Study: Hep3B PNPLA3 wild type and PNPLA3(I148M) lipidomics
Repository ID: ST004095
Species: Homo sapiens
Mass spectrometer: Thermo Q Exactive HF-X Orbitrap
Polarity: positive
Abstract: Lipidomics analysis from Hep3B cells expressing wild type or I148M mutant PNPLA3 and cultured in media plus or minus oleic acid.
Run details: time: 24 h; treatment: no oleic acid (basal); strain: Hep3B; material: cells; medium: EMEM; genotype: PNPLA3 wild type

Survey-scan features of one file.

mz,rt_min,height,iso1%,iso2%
1487.028,10.28,1.4e6,88,-
677.494,10.28,9.4e5,-,-
1524.012,10.28,8.5e5,74,-
689.526,10.28,5.8e5,-,-
385.273,10.30,3.2e6,33,-
1521.069,10.30,2.3e6,-,-
664.526,10.30,1.8e6,44,-
367.320,10.30,7.7e5,-,-
1494.054,10.31,1.6e6,-,-
760.576,10.31,1.4e6,-,-
571.461,10.31,9.7e5,-,-
767.564,10.33,4.5e6,-,-
676.491,10.33,1.4e6,-,-
771.517,10.33,1.1e6,-,-
1484.061,10.33,8.8e5,-,-
1572.091,10.33,8.7e5,-,-
762.506,10.33,7.5e5,-,-
747.518,10.33,6.6e5,-,-
866.590,10.34,1.8e6,55,-
1546.079,10.36,3.0e6,50,-
1513.046,10.36,1.8e6,80,44
1522.073,10.36,1.1e6,-,-
1625.063,10.36,9.6e5,108,-
1508.067,10.36,7.9e5,-,-
1550.026,10.36,7.8e5,-,-
749.532,10.37,6.5e6,45,-
1528.037,10.37,6.4e6,96,58
786.502,10.37,6.2e6,45,13
861.548,10.37,3.4e6,53,20
1570.083,10.37,1.4e6,89,-
688.491,10.37,1.2e6,52,-
1482.052,10.37,1.2e6,95,-
765.444,10.37,8.3e5,-,-
772.514,10.37,8.2e5,-,-
802.473,10.37,6.8e5,-,-
1557.102,10.37,6.0e5,-,-
577.516,10.37,5.4e5,-,-
721.548,10.39,2.0e6,-,-
1539.062,10.39,1.5e6,97,64
756.634,10.39,1.0e6,-,-
794.505,10.39,7.1e5,-,-
574.447,10.39,6.0e5,-,-
700.605,10.39,5.5e5,-,-
834.526,10.39,5.3e5,-,-
888.566,10.40,1.1e6,-,-
770.738,10.40,8.9e5,-,-
691.573,10.40,6.8e5,-,-
686.662,10.40,5.6e5,-,-
822.527,10.42,5.3e6,52,-
1649.064,10.42,9.2e5,96,-
727.670,10.42,8.7e5,-,-
758.382,10.42,8.2e5,-,-
698.556,10.42,6.1e5,-,-
526.483,10.42,5.9e5,-,-
885.548,10.43,4.5e6,48,-
492.477,10.43,2.1e6,38,-
743.676,10.43,7.5e5,-,-
707.606,10.45,2.8e6,53,18
887.562,10.45,2.4e6,-,-
510.488,10.45,1.7e6,36,-
907.532,10.45,9.8e5,-,-
928.591,10.45,8.7e5,73,-
728.674,10.45,7.4e5,-,-
866.578,10.45,7.2e5,-,-
716.563,10.45,6.7e5,-,-
607.390,10.45,5.4e5,56,-
729.661,10.46,4.4e6,45,-
627.534,10.46,4.4e6,44,15
702.507,10.46,4.2e6,-,-
862.625,10.46,2.4e6,52,29
532.470,10.46,1.2e6,39,-
684.611,10.46,1.2e6,-,-
884.607,10.46,1.1e6,-,-
734.532,10.46,8.8e5,-,-
573.488,10.46,7.9e5,-,-
1555.091,10.46,7.4e5,-,-
820.518,10.46,7.4e5,-,-
647.645,10.46,7.1e5,-,-
589.519,10.46,6.8e5,-,-
1531.091,10.46,6.5e5,-,-
717.570,10.46,6.2e5,-,-
909.544,10.46,6.2e5,-,-
848.544,10.46,6.2e5,-,-
1050.694,10.46,5.3e5,63,-
520.509,10.46,5.0e5,-,-
651.535,10.46,4.9e5,-,-
797.530,10.48,3.4e6,-,-
384.326,10.48,8.6e5,-,-
731.685,10.48,8.3e5,-,-
386.341,10.48,7.4e5,-,-
799.533,10.48,7.1e5,-,-
1567.111,10.48,4.9e5,-,-
311.258,10.48,4.7e5,-,-
750.564,10.49,5.1e6,-,-
755.557,10.49,4.0e6,-,-
645.497,10.49,5.3e5,-,-
816.549,10.50,1.7e6,55,-
797.578,10.50,8.2e5,-,-
854.568,10.50,7.2e5,-,-
800.591,10.50,7.0e5,-,-
313.321,10.50,5.8e5,-,-
790.536,10.52,2.1e6,-,-
798.532,10.52,1.8e6,-,-
718.643,10.52,8.9e5,-,-
729.523,10.52,7.5e5,-,-
772.546,10.52,7.4e5,-,-
826.601,10.52,6.5e5,-,-
868.605,10.52,5.7e5,-,-
1532.092,10.52,5.6e5,-,-
724.604,10.52,5.1e5,-,-
751.568,10.54,2.9e6,-,-
777.555,10.54,1.7e6,-,-
690.542,10.54,1.1e6,57,-
672.524,10.54,9.0e5,-,-
709.691,10.54,6.9e5,-,-
666.602,10.54,6.7e5,-,-
1510.078,10.54,5.1e5,-,-
808.511,10.55,1.8e6,50,-
745.656,10.55,1.4e6,61,-
742.529,10.56,1.8e6,-,-
214.433,10.56,1.3e6,-,-
740.558,10.56,1.0e6,39,-
1478.115,10.56,8.8e5,-,-
873.549,10.58,2.5e6,50,-
916.590,10.58,2.1e6,48,-
639.533,10.58,1.8e6,46,-
611.503,10.58,1.1e6,47,-
748.511,10.59,5.8e6,38,-
688.521,10.59,7.7e5,-,-
658.597,10.59,6.7e5,-,-
1455.090,10.61,1.2e6,-,-
1433.105,10.61,1.2e6,108,-
789.537,10.61,1.1e6,-,-
1479.118,10.61,1.0e6,-,-
832.510,10.61,7.5e5,-,-
743.533,10.61,6.5e5,-,-
1428.123,10.62,1.9e6,86,-
703.667,10.62,1.9e6,-,-
1459.121,10.62,1.5e6,91,49
1409.152,10.62,9.5e5,-,-
1500.097,10.62,7.2e5,127,-
703.632,10.64,5.7e6,-,-
722.547,10.64,1.3e6,94,-
1077.342,10.64,1.0e6,-,-
1468.105,10.64,1.0e6,134,-
709.583,10.64,1.0e6,-,-
1406.142,10.65,6.3e6,93,50
1445.127,10.65,3.2e6,95,66
1483.121,10.65,9.4e5,107,-
790.591,10.65,7.1e5,-,-
698.149,10.67,4.8e6,-,-
709.063,10.67,4.6e6,-,-
702.652,10.67,4.4e6,-,-
569.542,10.67,2.5e6,-,-
710.078,10.67,2.1e6,-,-
699.141,10.67,1.9e6,-,-
703.231,10.67,1.7e6,-,-
391.777,10.67,9.2e5,-,-
346.333,10.67,9.0e5,-,-
527.434,10.67,5.9e5,-,-
742.562,10.68,6.4e6,43,-
818.589,10.68,1.3e6,-,-
708.611,10.68,9.9e5,-,-
1509.137,10.70,6.5e6,101,62
536.504,10.70,5.2e6,56,-
563.504,10.70,3.7e6,-,-
376.395,10.70,3.4e6,-,-
1548.119,10.70,1.8e6,-,-
703.460,10.70,1.8e6,-,-
365.305,10.70,1.2e6,-,-
1532.121,10.70,9.9e5,-,-
908.616,10.71,2.5e6,70,-
661.528,10.71,2.5e6,-,-
1536.098,10.71,1.6e6,95,-
1550.119,10.71,1.5e6,78,-
201.644,10.71,1.4e6,-,-
558.486,10.71,1.1e6,-,-
756.594,10.71,9.3e5,-,-
665.655,10.73,5.5e6,57,-
844.526,10.73,4.5e6,50,-
776.581,10.73,3.0e6,61,-
745.656,10.73,2.6e6,-,-
850.605,10.73,1.8e6,-,-
201.638,10.73,1.7e6,-,-
806.150,10.73,1.4e6,-,-
718.645,10.73,1.4e6,-,-
1576.129,10.73,1.1e6,71,-
699.604,10.73,9.4e5,-,-
813.306,10.74,4.4e6,-,-
799.916,10.74,4.3e6,-,-
1562.115,10.74,2.3e6,92,50
814.321,10.74,2.2e6,-,-
800.906,10.74,2.2e6,-,-
1588.130,10.74,1.7e6,92,-
201.889,10.74,8.5e5,-,-
817.554,10.76,7.9e5,-,-
1409.106,10.77,2.8e6,75,-
1462.084,10.77,1.8e6,93,-
1516.115,10.77,1.7e6,-,-
1450.083,10.77,1.4e6,63,-
201.894,10.77,8.9e5,-,-
1524.096,10.77,8.8e5,-,-
214.436,10.79,2.7e6,-,-
1639.149,10.79,1.4e6,-,-
1424.065,10.79,1.2e6,-,-
739.689,10.79,1.0e6,-,-
760.629,10.80,3.9e6,65,-
712.545,10.80,2.5e6,-,-
704.522,10.80,1.6e6,-,-
1436.064,10.80,1.3e6,-,-
1486.083,10.80,1.1e6,126,-
1081.283,10.80,9.9e5,-,-
798.529,10.82,3.4e6,57,-
750.575,10.82,1.5e6,-,-
744.495,10.83,6.1e6,42,15
1538.116,10.83,5.6e6,102,-
712.056,10.83,5.5e6,-,-
701.083,10.83,5.4e6,-,-
737.639,10.83,4.8e6,-,-
702.073,10.83,2.4e6,-,-
713.073,10.83,2.3e6,-,-
1444.178,10.83,2.0e6,-,-
1412.971,10.83,1.0e6,-,-
858.599,10.85,5.3e6,50,-
706.893,10.85,1.9e6,46,-
1425.071,10.85,9.6e5,-,-
713.547,10.85,8.6e5,-,-
854.566,10.86,3.1e6,55,-
722.553,10.86,2.9e6,-,-
1570.082,10.88,3.2e6,117,86
1596.099,10.89,2.5e6,-,-
770.737,10.89,1.9e6,-,-
758.382,10.89,1.8e6,-,-
786.500,10.91,6.2e6,47,-
714.505,10.91,4.0e6,44,-
1546.084,10.91,2.0e6,-,-
824.543,10.91,2.0e6,-,-
520.509,10.92,5.0e6,35,-
601.519,10.92,4.0e6,55,-
878.575,10.92,2.8e6,-,-
904.589,10.92,2.2e6,-,-
614.484,10.92,1.7e6,-,-
820.586,10.96,5.5e6,38,-
664.492,10.96,3.5e6,31,-
732.193,10.96,3.4e6,58,-
1441.093,10.96,2.9e6,-,-
770.507,10.96,2.6e6,-,-
214.437,10.96,2.3e6,-,-
1486.080,10.98,2.2e6,110,-
1581.073,10.99,1.6e6,-,-
744.042,10.99,1.3e6,-,-
649.519,11.01,5.4e6,58,-
739.399,11.01,4.0e6,-,-
727.783,11.01,3.6e6,-,-
732.389,11.02,2.6e6,-,-
1548.096,11.02,2.6e6,-,-
523.472,11.02,1.3e6,-,-
1643.110,11.04,3.0e6,105,82
1468.109,11.04,2.3e6,-,-
722.509,11.04,2.2e6,-,-
882.611,11.04,1.8e6,-,-
911.566,11.05,6.0e6,48,-
732.411,11.05,3.8e6,-,-
214.434,11.07,4.5e6,-,-
1488.097,11.07,3.4e6,96,-
1572.101,11.07,3.3e6,149,75
678.544,11.07,3.1e6,-,-
733.678,11.07,1.7e6,-,-
797.586,11.08,2.8e6,-,-
1526.106,11.08,2.3e6,-,-
783.641,11.09,4.2e6,-,-
782.964,11.09,2.4e6,-,-
732.717,11.09,2.3e6,-,-
302.789,11.09,1.8e6,-,-
776.204,11.11,5.8e6,-,-
738.389,11.11,5.2e6,-,-
726.786,11.11,5.2e6,-,-
789.014,11.11,5.1e6,51,-
884.615,11.11,4.7e6,48,-
777.195,11.11,2.5e6,-,-
778.537,11.11,2.3e6,-,-
732.432,11.12,2.8e6,-,-
786.528,11.12,2.5e6,-,-
1536.099,11.12,2.2e6,-,-
748.526,11.12,1.6e6,-,-
706.502,11.14,2.0e6,-,-
732.190,11.15,2.4e6,50,-
783.504,11.17,4.2e6,-,-
732.934,11.17,1.5e6,-,-
805.554,11.18,6.1e6,-,-
732.454,11.20,3.7e6,-,-
732.674,11.20,2.4e6,-,-
830.568,11.20,2.3e6,-,-
1590.149,11.21,5.5e6,-,-
863.562,11.21,3.7e6,44,-
1618.105,11.21,3.0e6,73,-
862.558,11.21,2.6e6,-,-
1431.023,11.21,2.6e6,59,-
202.143,11.21,8.7e5,-,-
1568.082,11.23,3.8e6,89,83
1448.068,11.23,3.5e6,95,46
858.527,11.24,1.9e6,-,-
792.589,11.24,1.8e6,-,-
1672.079,11.24,1.7e6,-,-
570.457,11.26,1.6e6,-,-
1553.061,11.26,1.2e6,-,-
821.586,11.26,1.1e6,-,-
842.569,11.27,4.8e6,61,-
524.504,11.27,1.7e6,-,-
575.503,11.29,5.9e6,-,-
214.436,11.29,3.2e6,-,-
746.445,11.29,2.1e6,-,-
506.494,11.29,1.9e6,-,-
734.666,11.29,1.8e6,-,-
1456.038,11.30,5.1e6,119,51
1430.020,11.30,2.3e6,-,-
1502.037,11.31,2.5e6,94,-
1602.075,11.31,2.2e6,145,-
1574.112,11.31,1.5e6,88,-
836.597,11.31,1.3e6,-,-
861.620,11.33,1.5e6,-,-
1519.142,11.37,3.1e6,-,-
1619.109,11.37,2.5e6,64,54
860.616,11.37,2.1e6,-,-
341.305,11.39,2.4e6,-,-
788.518,11.39,2.4e6,50,-
1649.084,11.39,1.7e6,-,-
214.430,11.39,1.6e6,-,-
628.568,11.39,1.5e6,-,-
1791.147,11.40,6.4e6,110,70
909.545,11.40,4.9e6,37,-
1775.125,11.40,2.4e6,-,-
758.195,11.40,2.0e6,-,-
1528.054,11.40,1.8e6,-,-
1672.143,11.42,1.4e6,-,-
1515.062,11.43,2.4e6,-,-
802.606,11.43,1.9e6,49,-
1550.110,11.44,4.1e6,86,44
758.944,11.44,2.1e6,-,-
772.778,11.44,1.4e6,-,-
761.539,11.44,1.1e6,-,-
749.533,11.46,6.3e6,51,18
1543.151,11.46,5.6e6,61,-
759.653,11.46,4.1e6,-,-
1508.090,11.46,2.9e6,-,-
758.177,11.46,1.8e6,-,-
1671.138,11.46,1.6e6,-,-
760.374,11.46,1.4e6,-,-
913.580,11.47,3.2e6,54,-
850.559,11.47,2.4e6,-,-
1559.091,11.47,1.6e6,-,-
1679.112,11.47,1.5e6,-,-
1514.112,11.47,1.1e6,-,-
1421.015,11.49,1.3e6,68,-
764.713,11.50,4.6e6,-,-
752.499,11.50,4.6e6,-,-
765.728,11.50,2.1e6,-,-
753.489,11.50,1.9e6,-,-
758.697,11.50,1.8e6,-,-
1509.086,11.50,1.7e6,-,-
656.523,11.50,1.4e6,-,-
758.418,11.50,1.4e6,-,-
784.501,11.52,2.0e6,-,-
851.561,11.52,1.1e6,-,-
1522.086,11.52,7.5e5,-,-
796.524,11.53,2.6e6,45,-
758.440,11.53,1.3e6,-,-
1533.095,11.53,1.2e6,-,-
1569.163,11.53,1.2e6,-,-
738.645,11.53,9.4e5,-,-
723.510,11.55,4.4e6,53,40
1432.037,11.55,3.3e6,61,33
738.505,11.55,3.2e6,54,-
1458.051,11.55,2.2e6,78,-
1448.066,11.55,1.9e6,107,-
282.279,11.55,1.7e6,-,-
726.790,11.55,1.2e6,-,-
736.584,11.55,1.2e6,-,-
754.478,11.55,9.7e5,-,-
538.519,11.55,9.5e5,-,-
710.948,11.55,7.6e5,-,-
722.163,11.55,7.5e5,-,-
880.590,11.56,3.2e6,53,-
1502.106,11.56,2.2e6,-,-
1496.068,11.56,7.9e5,-,-
1528.048,11.58,3.4e6,97,51
863.563,11.58,1.5e6,-,-
757.557,11.58,1.1e6,-,-
1534.097,11.58,1.0e6,-,-
736.508,11.58,6.4e5,-,-
636.496,11.59,9.1e5,-,-
523.472,11.59,8.2e5,-,-
780.588,11.59,8.0e5,-,-
1578.072,11.61,1.7e6,74,-
790.576,11.61,1.2e6,-,-
687.631,11.61,9.4e5,-,-
805.811,11.61,7.5e5,-,-
1624.078,11.62,4.9e6,103,61
1570.104,11.62,2.3e6,114,53
1574.066,11.62,1.5e6,95,-
